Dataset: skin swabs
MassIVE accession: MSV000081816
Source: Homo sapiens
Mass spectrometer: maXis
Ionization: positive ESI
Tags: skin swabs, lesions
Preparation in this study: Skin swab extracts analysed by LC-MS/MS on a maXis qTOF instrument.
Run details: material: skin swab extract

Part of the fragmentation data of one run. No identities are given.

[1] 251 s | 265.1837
107.050 26
140.080 15
170.097 46
171.107 47
172.117 21
185.185 4
201.127 22
222.902 38
226.217 100
242.099 20
246.145 26

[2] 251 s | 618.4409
99.077 22
109.065 19
143.105 16
161.113 20
167.939 16
169.068 25
221.143 23
235.126 16
249.113 20
277.203 20
293.202 18
393.963 18
456.013 20
459.293 21
558.161 18
601.412 26
602.436 17
618.438 100

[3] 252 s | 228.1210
227.109 20
228.121 100

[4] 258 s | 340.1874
103.073 17
139.106 13
143.126 10
157.097 4
158.954 11
208.144 14
229.197 12
241.072 3
279.189 15
294.101 14
299.163 100
300.169 33
320.212 12
321.209 50
323.144 5
338.228 9
340.186 26

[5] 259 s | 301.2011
121.097 44
147.114 31
163.143 15
181.157 15
239.161 22
245.168 37
265.160 12
283.252 5
284.175 16
288.196 10
299.152 16
301.202 100

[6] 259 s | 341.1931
99.082 7
107.083 6
163.150 7
207.134 5
233.125 6
242.165 9
259.957 4
265.128 9
299.157 11
301.007 8
301.211 6
305.172 7
317.180 6
322.241 4
339.219 5
341.192 100

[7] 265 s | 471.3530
89.063 30
123.116 16
153.086 21
171.117 21
193.048 58
207.122 15
226.216 55
228.117 17
250.162 15
270.192 15
283.058 18
324.980 18
352.190 25
381.269 16
390.881 15
432.081 25
457.274 23
471.355 100

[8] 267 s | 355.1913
123.130 14
129.102 16
133.101 15
171.115 17
174.128 20
179.107 13
219.149 12
222.160 14
253.194 17
289.217 73
290.181 13
290.221 19
319.186 17
335.222 100
335.294 18
336.228 24
339.221 15
355.187 47

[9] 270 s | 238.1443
109.102 11
149.080 11
165.001 6
178.125 21
184.076 19
219.141 16
219.170 11
238.141 100

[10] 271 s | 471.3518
89.060 10
113.091 13
125.086 15
134.090 17
191.153 9
226.222 29
270.207 9
281.274 10
352.290 31
353.305 12
417.241 8
423.289 8
435.326 8
453.317 14
455.285 8
468.292 10
469.270 12
471.357 100

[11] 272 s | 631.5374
101.060 8
133.085 9
140.066 4
149.031 5
191.109 4
219.173 4
225.101 7
226.214 35
227.227 5
234.140 8
235.026 5
243.157 5
270.242 4
287.271 100
288.274 15
345.277 8
346.276 5
435.304 4

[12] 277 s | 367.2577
119.087 30
145.098 18
163.145 27
167.108 23
174.878 19
182.052 25
187.150 26
227.189 19
243.174 24
257.188 26
269.193 31
303.160 25
310.210 18
319.196 21
349.217 22
351.214 45
365.280 100
367.261 83
